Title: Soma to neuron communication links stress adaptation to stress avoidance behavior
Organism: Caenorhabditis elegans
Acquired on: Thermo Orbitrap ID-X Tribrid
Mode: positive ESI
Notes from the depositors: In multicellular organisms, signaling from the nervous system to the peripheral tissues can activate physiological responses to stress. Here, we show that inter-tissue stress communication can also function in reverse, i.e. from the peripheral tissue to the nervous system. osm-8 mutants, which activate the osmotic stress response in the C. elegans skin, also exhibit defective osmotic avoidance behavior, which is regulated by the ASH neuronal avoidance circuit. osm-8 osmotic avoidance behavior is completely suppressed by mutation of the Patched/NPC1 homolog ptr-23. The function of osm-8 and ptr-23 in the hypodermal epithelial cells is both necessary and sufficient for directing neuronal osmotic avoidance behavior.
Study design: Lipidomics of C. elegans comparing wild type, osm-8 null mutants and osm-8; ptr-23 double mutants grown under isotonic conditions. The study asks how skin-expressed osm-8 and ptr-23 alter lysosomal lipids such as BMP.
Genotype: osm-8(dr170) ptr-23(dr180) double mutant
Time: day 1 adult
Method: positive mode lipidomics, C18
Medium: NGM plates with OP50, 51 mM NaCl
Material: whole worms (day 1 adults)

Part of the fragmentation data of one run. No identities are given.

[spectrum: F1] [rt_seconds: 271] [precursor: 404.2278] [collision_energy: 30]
(69.9865, 37%)
(72.2834, 32%)
(88.1122, 100%)
(123.1166, 38%)
(123.7861, 33%)
(217.6114, 40%)

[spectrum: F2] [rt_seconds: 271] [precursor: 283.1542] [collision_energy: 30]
(52.0598, 83%)
(56.3717, 87%)
(64.2279, 96%)
(65.1870, 85%)
(86.5122, 86%)
(98.9752, 95%)
(111.7106, 97%)
(279.5024, 100%)

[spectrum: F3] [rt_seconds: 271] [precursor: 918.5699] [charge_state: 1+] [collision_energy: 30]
(184.0732, 100%)
(350.7936, 2%)
(565.9102, 3%)
(728.4662, 2%)

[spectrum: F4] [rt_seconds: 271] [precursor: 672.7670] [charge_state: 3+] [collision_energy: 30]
(184.0732, 25%)
(202.1065, 33%)
(216.1227, 62%)
(284.1860, 16%)
(285.1811, 12%)
(334.7292, 16%)
(476.8188, 13%)
(485.2878, 23%)
(531.4074, 17%)
(533.3335, 18%)
(601.3958, 13%)
(672.7658, 100%)
(868.5618, 15%)
(916.5638, 26%)

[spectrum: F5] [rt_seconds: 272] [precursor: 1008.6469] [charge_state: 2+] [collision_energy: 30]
(166.1589, 14%)
(202.1076, 14%)
(216.1228, 34%)
(285.1814, 8%)
(298.2018, 12%)
(385.2683, 16%)
(485.2856, 7%)
(499.3026, 12%)
(568.3649, 6%)
(759.9942, 7%)
(768.4635, 7%)
(901.5815, 6%)
(1008.6469, 100%)
(1833.1316, 7%)

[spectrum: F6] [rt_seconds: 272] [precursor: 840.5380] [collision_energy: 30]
(124.9995, 3%)
(184.0731, 100%)
(185.0764, 4%)
(657.4461, 5%)
(781.4543, 2%)
(840.5365, 3%)

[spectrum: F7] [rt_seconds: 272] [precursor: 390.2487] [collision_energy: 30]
(88.1120, 28%)
(96.8835, 17%)
(149.0233, 100%)
(169.0853, 19%)
(184.0739, 23%)
(263.1075, 16%)
(371.1774, 19%)

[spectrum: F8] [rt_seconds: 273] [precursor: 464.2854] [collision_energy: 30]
(64.6544, 81%)
(88.1121, 100%)
(99.8153, 83%)
(108.3275, 94%)
(303.7697, 97%)

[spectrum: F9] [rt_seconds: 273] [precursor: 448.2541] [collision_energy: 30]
(88.1121, 100%)
(102.1272, 28%)
(130.0310, 26%)
(188.0389, 28%)
(251.1425, 27%)
(409.8911, 31%)

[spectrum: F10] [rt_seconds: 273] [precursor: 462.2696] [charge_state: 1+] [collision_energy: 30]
(59.0605, 91%)
(67.9919, 71%)
(88.1117, 100%)
(254.9016, 62%)

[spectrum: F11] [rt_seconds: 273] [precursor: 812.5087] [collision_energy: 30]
(86.0961, 3%)
(184.0732, 100%)
(185.0764, 2%)

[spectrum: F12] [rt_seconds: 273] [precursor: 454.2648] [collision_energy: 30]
(66.7431, 94%)
(90.4459, 100%)
(177.5397, 84%)
(238.2767, 82%)
(266.9227, 91%)

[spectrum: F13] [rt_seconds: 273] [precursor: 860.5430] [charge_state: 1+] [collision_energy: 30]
(124.9996, 3%)
(184.0734, 100%)
(185.0766, 3%)
(677.4717, 2%)

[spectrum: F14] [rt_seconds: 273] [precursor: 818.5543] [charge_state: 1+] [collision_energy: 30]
(86.0963, 4%)
(184.0732, 100%)
(185.0766, 2%)

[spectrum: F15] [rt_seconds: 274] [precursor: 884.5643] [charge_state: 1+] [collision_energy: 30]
(119.0854, 7%)
(124.9996, 2%)
(184.0732, 100%)
(185.0767, 2%)
(689.2449, 4%)
(767.2911, 4%)
(807.3252, 3%)
(838.5257, 2%)
(884.5701, 3%)

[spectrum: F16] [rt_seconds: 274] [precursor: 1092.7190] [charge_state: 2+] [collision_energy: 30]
(166.1587, 20%)
(184.1693, 38%)
(202.1080, 14%)
(285.1810, 15%)
(385.2700, 24%)
(467.3497, 12%)
(668.4452, 11%)
(901.5844, 10%)
(942.1185, 9%)
(942.6219, 18%)
(1092.7290, 100%)
(1718.0983, 9%)
(1719.0771, 10%)
(2002.2736, 12%)

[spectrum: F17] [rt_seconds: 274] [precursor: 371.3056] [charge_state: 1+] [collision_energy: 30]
(50.9498, 12%)
(56.9115, 12%)
(57.0699, 38%)
(59.0601, 12%)
(88.1122, 25%)
(206.9980, 12%)
(276.0392, 11%)
(371.3040, 100%)

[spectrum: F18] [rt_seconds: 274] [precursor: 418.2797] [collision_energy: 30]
(59.0603, 54%)
(88.1122, 100%)
(102.1276, 46%)
(347.2457, 33%)
(362.1888, 41%)

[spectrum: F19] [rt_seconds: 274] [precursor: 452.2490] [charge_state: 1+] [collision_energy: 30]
(89.0596, 59%)
(99.0446, 44%)
(102.0914, 100%)
(120.0573, 62%)
(123.1171, 68%)
(133.0866, 68%)
(135.9276, 40%)
(195.1918, 39%)
(239.1491, 75%)

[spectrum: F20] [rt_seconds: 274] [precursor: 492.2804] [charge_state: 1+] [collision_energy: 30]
(59.0604, 100%)
(102.1283, 84%)
(320.3353, 90%)
(423.6833, 63%)
(449.2964, 66%)
(464.5558, 68%)

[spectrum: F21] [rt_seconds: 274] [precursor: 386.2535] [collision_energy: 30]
(88.1122, 100%)
(97.0645, 33%)
(141.0579, 26%)
(237.8476, 27%)

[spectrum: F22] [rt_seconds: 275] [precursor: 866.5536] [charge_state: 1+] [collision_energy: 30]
(184.0732, 100%)
(185.0774, 2%)
(683.4630, 10%)
(807.4691, 2%)
(866.5573, 4%)

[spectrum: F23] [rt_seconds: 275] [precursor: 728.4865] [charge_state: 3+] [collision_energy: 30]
(184.0732, 100%)
(184.1697, 28%)
(202.1075, 31%)
(285.1821, 19%)
(375.7670, 22%)
(476.3163, 42%)
(476.8173, 24%)
(485.2835, 18%)
(517.3553, 18%)
(617.9060, 22%)
(868.5526, 27%)
(1001.1414, 22%)
(1001.6371, 26%)
(1151.7319, 18%)

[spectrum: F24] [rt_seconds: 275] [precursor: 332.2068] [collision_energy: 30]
(88.1119, 100%)
(143.8419, 84%)
(299.8704, 80%)

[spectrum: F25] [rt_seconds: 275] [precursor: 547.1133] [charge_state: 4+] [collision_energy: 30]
(202.1068, 30%)
(284.1866, 12%)
(334.7279, 49%)
(335.2317, 13%)
(412.9375, 11%)
(476.3170, 14%)
(485.2856, 13%)
(506.6665, 23%)
(507.0048, 11%)
(547.1140, 100%)
(567.3621, 11%)
(585.3750, 25%)
(717.9617, 17%)
(718.4626, 18%)

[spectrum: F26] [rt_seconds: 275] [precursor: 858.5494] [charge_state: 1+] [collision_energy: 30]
(124.9993, 2%)
(184.0731, 100%)
(185.0763, 4%)
(675.4582, 2%)

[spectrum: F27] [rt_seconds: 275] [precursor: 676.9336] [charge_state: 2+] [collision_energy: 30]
(166.1590, 18%)
(184.0728, 23%)
(202.1073, 10%)
(284.1863, 6%)
(367.2600, 11%)
(476.3193, 5%)
(485.2849, 7%)
(508.3556, 6%)
(658.9450, 100%)
(659.4467, 60%)
(1133.7291, 8%)
(1134.7310, 5%)
(1151.7302, 19%)
(1152.7390, 12%)

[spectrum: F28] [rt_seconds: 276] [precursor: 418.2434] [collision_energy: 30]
(54.7334, 39%)
(77.8202, 39%)
(78.7549, 40%)
(88.1120, 92%)
(91.5192, 39%)
(235.7539, 40%)
(362.1893, 100%)

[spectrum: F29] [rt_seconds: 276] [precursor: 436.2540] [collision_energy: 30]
(122.0697, 20%)
(149.0231, 100%)
(284.0768, 20%)

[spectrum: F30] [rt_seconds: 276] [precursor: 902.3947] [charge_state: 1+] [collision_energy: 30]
(102.0913, 3%)
(115.0754, 2%)
(119.0857, 6%)
(124.9999, 2%)
(184.0732, 100%)
(185.0758, 2%)
(285.1813, 2%)
(649.2141, 2%)
(689.2442, 3%)
(767.2931, 4%)
(885.3682, 7%)

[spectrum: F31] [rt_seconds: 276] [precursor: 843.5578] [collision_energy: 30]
(184.0732, 100%)
(185.0766, 9%)

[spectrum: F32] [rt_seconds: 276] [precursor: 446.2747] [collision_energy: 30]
(59.0606, 39%)
(88.1119, 100%)
(97.0644, 26%)
(102.1277, 35%)
(139.1124, 25%)

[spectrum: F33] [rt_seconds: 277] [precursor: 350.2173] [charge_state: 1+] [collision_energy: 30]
(54.8301, 88%)
(100.5649, 100%)
(113.7379, 95%)
(140.4402, 82%)
(192.6350, 86%)
(236.1373, 91%)

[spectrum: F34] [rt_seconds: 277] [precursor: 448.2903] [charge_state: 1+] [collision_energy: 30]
(80.7528, 22%)
(88.1119, 100%)
(102.1275, 21%)
(131.3997, 20%)
(184.0731, 23%)

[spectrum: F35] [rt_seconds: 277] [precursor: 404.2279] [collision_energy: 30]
(67.0084, 32%)
(88.1119, 100%)
(99.0438, 39%)
(123.1171, 65%)
(143.0942, 49%)
(193.1394, 39%)
(202.1084, 59%)

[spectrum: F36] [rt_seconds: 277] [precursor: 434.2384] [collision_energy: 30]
(59.0605, 47%)
(88.1122, 100%)
(113.0600, 57%)
(123.0815, 51%)

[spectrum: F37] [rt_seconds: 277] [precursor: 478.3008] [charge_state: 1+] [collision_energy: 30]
(70.6698, 17%)
(88.1121, 100%)
(99.0439, 19%)
(113.0590, 19%)

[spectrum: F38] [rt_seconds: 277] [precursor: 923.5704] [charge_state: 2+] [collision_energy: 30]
(166.1592, 18%)
(184.0727, 19%)
(202.1071, 22%)
(216.1229, 90%)
(285.1811, 22%)
(298.2005, 28%)
(499.3048, 16%)
(533.3326, 14%)
(674.9238, 13%)
(816.5052, 20%)
(923.5722, 100%)
(982.5867, 14%)
(1548.9474, 17%)
(1549.9567, 13%)

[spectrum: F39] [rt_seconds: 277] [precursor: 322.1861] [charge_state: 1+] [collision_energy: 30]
(57.0333, 100%)
(58.8140, 88%)
(65.1505, 83%)
(132.6323, 97%)
(179.6305, 100%)
(316.2906, 91%)

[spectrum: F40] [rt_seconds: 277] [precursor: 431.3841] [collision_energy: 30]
(59.0602, 84%)
(88.1123, 100%)
(136.9871, 65%)
(159.0659, 85%)
(209.9182, 62%)
(365.8545, 74%)
(383.6790, 69%)

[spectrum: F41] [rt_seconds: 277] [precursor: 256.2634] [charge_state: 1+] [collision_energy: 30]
(60.3183, 10%)
(87.5712, 10%)
(139.9783, 9%)
(256.2635, 100%)

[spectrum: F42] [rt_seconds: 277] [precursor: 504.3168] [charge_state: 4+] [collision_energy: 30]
(202.1084, 89%)
(216.1229, 58%)
(284.6830, 51%)
(285.1850, 57%)
(334.7269, 76%)
(392.2499, 34%)
(426.2717, 29%)
(450.6145, 34%)
(451.2991, 100%)
(485.2844, 49%)
(576.3671, 42%)
(585.3676, 62%)
(611.7176, 35%)
(699.4131, 40%)

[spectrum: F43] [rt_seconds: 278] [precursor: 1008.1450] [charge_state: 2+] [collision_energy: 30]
(166.1588, 24%)
(184.1694, 23%)
(202.1072, 27%)
(216.1228, 53%)
(284.1853, 12%)
(285.1811, 22%)
(298.2011, 20%)
(385.2694, 19%)
(485.2852, 12%)
(499.3011, 14%)
(759.9959, 11%)
(901.5847, 13%)
(1008.1454, 100%)
(1719.0874, 11%)

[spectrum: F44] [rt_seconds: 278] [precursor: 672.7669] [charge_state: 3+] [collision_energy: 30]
(202.1070, 28%)
(216.1229, 45%)
(284.1847, 15%)
(285.1816, 18%)
(325.7215, 11%)
(334.7286, 17%)
(375.7679, 11%)
(476.3161, 15%)
(485.2879, 15%)
(533.3320, 18%)
(601.3936, 16%)
(672.7667, 100%)
(868.5541, 16%)
(917.0621, 16%)

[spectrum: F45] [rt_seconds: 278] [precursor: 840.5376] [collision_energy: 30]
(146.9813, 2%)
(184.0732, 100%)
(185.0768, 7%)
(657.4506, 7%)
(840.5397, 4%)

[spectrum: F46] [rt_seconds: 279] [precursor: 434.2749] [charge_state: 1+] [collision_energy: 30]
(74.0963, 52%)
(88.1118, 100%)
(90.0921, 42%)
(101.0596, 65%)
(216.1389, 42%)
(283.7518, 44%)
(339.7046, 42%)

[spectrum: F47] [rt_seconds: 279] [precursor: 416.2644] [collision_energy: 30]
(88.1121, 100%)
(98.1120, 36%)
(110.0096, 31%)
(135.9094, 33%)

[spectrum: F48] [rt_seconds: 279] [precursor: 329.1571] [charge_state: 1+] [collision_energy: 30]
(51.8053, 88%)
(73.6445, 78%)
(97.7662, 73%)
(116.9932, 69%)
(118.8937, 66%)
(119.1702, 74%)
(119.5407, 66%)
(227.4465, 70%)
(329.1597, 100%)

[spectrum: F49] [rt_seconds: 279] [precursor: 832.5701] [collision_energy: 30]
(125.0006, 2%)
(184.0733, 100%)
(185.0766, 3%)

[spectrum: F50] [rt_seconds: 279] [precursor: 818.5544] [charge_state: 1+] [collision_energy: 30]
(86.0963, 3%)
(184.0733, 100%)

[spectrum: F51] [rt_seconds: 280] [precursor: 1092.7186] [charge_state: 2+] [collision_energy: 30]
(166.1589, 19%)
(184.1695, 59%)
(202.1070, 16%)
(285.1811, 12%)
(385.2700, 26%)
(467.3443, 11%)
(901.5943, 17%)
(942.6250, 18%)
(943.1251, 10%)
(1043.1753, 11%)
(1092.7280, 100%)
(1718.0790, 12%)
(1719.1034, 12%)
(2002.2416, 15%)

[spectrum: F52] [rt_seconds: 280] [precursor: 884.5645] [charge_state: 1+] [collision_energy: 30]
(119.0852, 21%)
(184.0732, 100%)
(185.0775, 2%)
(377.0557, 3%)
(495.1335, 2%)
(571.1639, 4%)
(649.2111, 7%)
(689.2423, 13%)
(729.2769, 2%)
(767.2899, 12%)
(807.3186, 8%)
(884.5577, 3%)

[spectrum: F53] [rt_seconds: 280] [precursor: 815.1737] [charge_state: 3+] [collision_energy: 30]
(184.0428, 2%)
(184.0731, 100%)
(185.0772, 8%)
(186.0779, 3%)
(202.1082, 5%)
(216.1233, 6%)
(285.1809, 2%)
(673.5054, 3%)
(743.4611, 3%)
(744.1369, 2%)
(815.1739, 20%)

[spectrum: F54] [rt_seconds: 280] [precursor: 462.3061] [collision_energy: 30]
(88.1120, 100%)
(99.0442, 51%)
(123.1174, 45%)
(141.8814, 37%)
(158.9141, 40%)

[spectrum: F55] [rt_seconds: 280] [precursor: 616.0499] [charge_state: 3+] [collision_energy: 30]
(202.1079, 29%)
(216.1225, 100%)
(223.4917, 18%)
(246.0533, 16%)
(284.1878, 27%)
(340.3224, 42%)
(391.7444, 38%)
(432.7862, 19%)
(544.6782, 37%)
(545.0157, 39%)
(616.0549, 61%)
(767.4650, 15%)
(774.9780, 28%)
(775.4799, 23%)

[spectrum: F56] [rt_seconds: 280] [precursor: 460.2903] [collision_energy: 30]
(58.6945, 39%)
(74.9331, 36%)
(88.1120, 86%)
(93.4582, 41%)
(96.3117, 40%)
(119.0852, 100%)
(159.4946, 41%)

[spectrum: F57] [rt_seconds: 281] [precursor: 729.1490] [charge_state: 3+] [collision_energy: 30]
(184.0730, 42%)
(184.1688, 19%)
(202.1079, 14%)
(285.1826, 10%)
(334.7267, 9%)
(375.7658, 13%)
(476.3164, 26%)
(476.8166, 11%)
(517.3550, 11%)
(618.4059, 10%)
(628.4184, 11%)
(729.1486, 100%)
(868.5413, 14%)
(1151.7178, 15%)

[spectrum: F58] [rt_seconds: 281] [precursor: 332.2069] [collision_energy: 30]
(75.2659, 55%)
(88.1121, 100%)
(115.2602, 60%)
(142.4642, 61%)
(150.9052, 69%)
(188.8246, 58%)
(271.4043, 60%)

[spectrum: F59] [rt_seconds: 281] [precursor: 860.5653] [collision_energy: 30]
(124.9995, 3%)
(184.0732, 100%)
(185.0766, 5%)
(772.4750, 2%)

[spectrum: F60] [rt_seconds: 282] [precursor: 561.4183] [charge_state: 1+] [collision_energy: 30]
(65.7121, 9%)
(86.3531, 9%)
(88.1119, 100%)
(279.1586, 11%)
(520.6736, 10%)

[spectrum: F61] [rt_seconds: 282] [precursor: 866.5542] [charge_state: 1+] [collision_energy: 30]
(184.0731, 100%)
(683.4754, 8%)
(866.5497, 4%)

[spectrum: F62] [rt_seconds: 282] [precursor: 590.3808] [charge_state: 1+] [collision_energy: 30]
(88.1120, 45%)
(97.0647, 34%)
(102.1278, 52%)
(168.1026, 59%)
(210.0525, 35%)
(244.2428, 32%)
(265.9279, 32%)
(276.2463, 36%)
(322.1048, 100%)
(590.3826, 48%)

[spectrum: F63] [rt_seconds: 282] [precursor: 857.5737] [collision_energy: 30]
(184.0732, 100%)
(185.0764, 7%)
(857.5715, 2%)

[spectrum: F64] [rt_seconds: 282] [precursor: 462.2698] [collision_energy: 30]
(60.9621, 27%)
(88.1120, 100%)
(97.0649, 38%)
(101.0598, 41%)
(123.1179, 28%)
(129.9697, 31%)
(216.1246, 32%)
(357.9996, 36%)
(374.8578, 36%)

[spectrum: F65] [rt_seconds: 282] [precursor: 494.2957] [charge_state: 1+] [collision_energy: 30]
(75.7965, 93%)
(81.6095, 100%)
(102.1275, 100%)
(118.7952, 98%)
(120.6577, 94%)

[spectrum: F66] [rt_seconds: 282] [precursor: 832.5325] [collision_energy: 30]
(184.0732, 100%)
(185.0766, 2%)

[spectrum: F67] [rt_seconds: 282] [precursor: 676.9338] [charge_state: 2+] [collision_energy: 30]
(166.1593, 11%)
(178.1438, 6%)
(184.0730, 100%)
(202.1090, 9%)
(319.5374, 5%)
(445.2223, 6%)
(658.9443, 35%)
(659.4464, 25%)
(676.9338, 7%)
(732.5646, 7%)
(868.5362, 7%)
(1151.7440, 12%)

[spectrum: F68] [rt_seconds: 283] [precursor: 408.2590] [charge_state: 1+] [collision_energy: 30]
(88.1117, 62%)
(97.0648, 100%)
(238.8492, 78%)
(289.7787, 61%)
(350.7585, 66%)

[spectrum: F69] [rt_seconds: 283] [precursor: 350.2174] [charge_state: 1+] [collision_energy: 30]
(53.9532, 87%)
(64.9784, 100%)
(91.8746, 91%)
(97.0651, 90%)
(103.9210, 83%)
(123.1166, 83%)
(132.1741, 99%)
(184.0377, 99%)
(188.8676, 83%)
(213.1939, 89%)
(227.1122, 87%)
(227.2123, 90%)
(311.2788, 85%)
(311.3882, 87%)

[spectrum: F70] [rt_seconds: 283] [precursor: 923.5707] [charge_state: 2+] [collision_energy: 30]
(166.1587, 16%)
(184.0725, 15%)
(202.1072, 24%)
(216.1229, 100%)
(285.1803, 16%)
(298.2015, 20%)
(391.7426, 19%)
(485.2865, 12%)
(499.3004, 17%)
(533.8334, 12%)
(816.5183, 12%)
(817.0096, 16%)
(923.5717, 49%)
(1548.9463, 14%)

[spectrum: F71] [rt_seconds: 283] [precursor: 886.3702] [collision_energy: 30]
(119.0853, 37%)
(120.0887, 7%)
(184.0732, 100%)
(185.0764, 6%)
(571.1646, 3%)
(649.2125, 4%)
(650.2162, 7%)
(689.2450, 6%)
(690.2420, 13%)
(730.2852, 4%)
(767.2927, 5%)
(768.2949, 11%)
(808.3252, 11%)
(886.3774, 11%)

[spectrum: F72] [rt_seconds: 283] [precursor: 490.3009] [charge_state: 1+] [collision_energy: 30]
(59.0604, 97%)
(63.0054, 53%)
(102.1276, 100%)
(107.0726, 45%)
(315.1864, 47%)
(363.7019, 50%)
(409.3105, 52%)

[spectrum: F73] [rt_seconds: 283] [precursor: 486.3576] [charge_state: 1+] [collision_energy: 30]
(52.0189, 46%)
(88.1120, 100%)
(143.8645, 48%)
(178.8427, 56%)
(406.6815, 56%)

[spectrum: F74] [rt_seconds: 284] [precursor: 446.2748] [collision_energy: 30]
(51.9465, 43%)
(59.0607, 46%)
(88.1120, 100%)
(102.1279, 47%)
(123.0113, 43%)
(441.2000, 45%)
(442.7442, 50%)

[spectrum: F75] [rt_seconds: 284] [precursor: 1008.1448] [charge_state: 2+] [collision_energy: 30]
(166.1592, 22%)
(184.1693, 51%)
(202.1072, 19%)
(216.1229, 59%)
(285.1808, 20%)
(298.2011, 11%)
(367.2600, 9%)
(385.2722, 12%)
(499.3009, 11%)
(768.4608, 9%)
(857.5510, 11%)
(858.0486, 12%)
(901.5790, 9%)
(1008.1448, 100%)

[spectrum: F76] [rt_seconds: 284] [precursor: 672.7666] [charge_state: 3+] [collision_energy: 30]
(184.1701, 15%)
(202.1070, 30%)
(216.1229, 59%)
(284.1855, 12%)
(284.6842, 12%)
(285.1833, 16%)
(325.7224, 15%)
(476.3160, 25%)
(485.2865, 18%)
(531.4059, 12%)
(601.3974, 15%)
(672.7668, 100%)
(860.0502, 12%)
(868.5482, 15%)

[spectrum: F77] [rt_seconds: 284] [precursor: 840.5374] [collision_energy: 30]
(184.0732, 100%)
(185.0764, 7%)
(657.4479, 10%)
(840.5425, 2%)

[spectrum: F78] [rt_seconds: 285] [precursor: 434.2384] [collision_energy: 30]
(80.0284, 41%)
(88.1121, 100%)
(97.0647, 50%)
(184.0732, 77%)
(217.0797, 41%)

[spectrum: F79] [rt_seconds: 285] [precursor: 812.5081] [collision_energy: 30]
(86.0962, 3%)
(184.0732, 100%)

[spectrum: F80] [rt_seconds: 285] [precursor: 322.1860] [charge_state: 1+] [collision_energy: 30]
(107.1244, 84%)
(116.0034, 92%)
(203.2232, 85%)
(304.0102, 100%)

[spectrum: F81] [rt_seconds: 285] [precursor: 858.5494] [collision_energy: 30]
(125.0001, 2%)
(184.0732, 100%)
(185.0765, 3%)
(629.4196, 2%)
(675.4600, 4%)

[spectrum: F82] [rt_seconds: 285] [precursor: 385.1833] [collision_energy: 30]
(59.0605, 56%)
(68.0821, 56%)
(88.1118, 100%)
(97.0646, 78%)

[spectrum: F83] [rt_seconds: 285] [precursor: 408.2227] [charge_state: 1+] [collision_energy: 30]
(77.9596, 72%)
(80.0348, 76%)
(98.0774, 99%)
(113.0594, 100%)
(327.0211, 83%)

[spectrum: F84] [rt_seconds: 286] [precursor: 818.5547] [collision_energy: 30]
(86.0964, 3%)
(184.0732, 100%)
(185.0761, 3%)

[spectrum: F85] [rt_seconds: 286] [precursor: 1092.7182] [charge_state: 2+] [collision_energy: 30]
(166.1591, 20%)
(184.1695, 83%)
(202.1072, 16%)
(285.1804, 16%)
(302.1956, 12%)
(385.2700, 20%)
(801.0415, 11%)
(901.5864, 18%)
(942.1254, 19%)
(942.6273, 26%)
(943.1259, 11%)
(1043.1725, 12%)
(1092.7296, 100%)
(1719.0768, 15%)

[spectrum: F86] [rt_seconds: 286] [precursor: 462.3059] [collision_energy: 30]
(81.0692, 37%)
(88.1115, 61%)
(123.1171, 75%)
(157.0859, 44%)
(159.0660, 39%)
(202.1075, 100%)
(216.1247, 68%)
(331.6656, 42%)

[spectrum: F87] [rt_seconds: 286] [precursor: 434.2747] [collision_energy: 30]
(88.1120, 100%)
(107.9590, 44%)
(149.0223, 55%)
(184.0733, 53%)
(278.7166, 39%)

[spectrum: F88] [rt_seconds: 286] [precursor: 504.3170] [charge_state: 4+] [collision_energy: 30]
(184.1707, 40%)
(202.1076, 100%)
(216.1231, 68%)
(284.6845, 96%)
(285.1862, 35%)
(333.5533, 33%)
(334.7283, 79%)
(335.2289, 37%)
(412.2720, 36%)
(450.2832, 39%)
(485.2830, 59%)
(585.3759, 39%)
(872.3344, 35%)
(978.8946, 39%)

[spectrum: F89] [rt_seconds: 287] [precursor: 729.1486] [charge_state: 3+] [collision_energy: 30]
(184.0732, 82%)
(184.1690, 27%)
(202.1085, 14%)
(285.1809, 11%)
(375.7656, 11%)
(476.3186, 24%)
(476.8191, 13%)
(517.3560, 10%)
(618.4071, 12%)
(628.7484, 15%)
(695.7875, 12%)
(729.1490, 100%)
(868.5576, 11%)
(1151.7301, 13%)

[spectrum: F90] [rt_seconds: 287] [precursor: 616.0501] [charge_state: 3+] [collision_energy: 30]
(202.1070, 33%)
(216.1228, 100%)
(284.1838, 13%)
(284.6837, 17%)
(285.1827, 16%)
(391.7437, 31%)
(485.2874, 24%)
(533.3347, 18%)
(544.6754, 23%)
(545.0114, 19%)
(616.0497, 48%)
(699.4089, 16%)
(774.9753, 16%)
(775.4704, 17%)

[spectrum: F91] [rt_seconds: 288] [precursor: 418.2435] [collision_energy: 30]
(51.5080, 53%)
(63.3741, 50%)
(69.7203, 52%)
(72.4475, 55%)
(77.3592, 49%)
(88.1119, 100%)
(141.4424, 45%)
(155.1410, 56%)
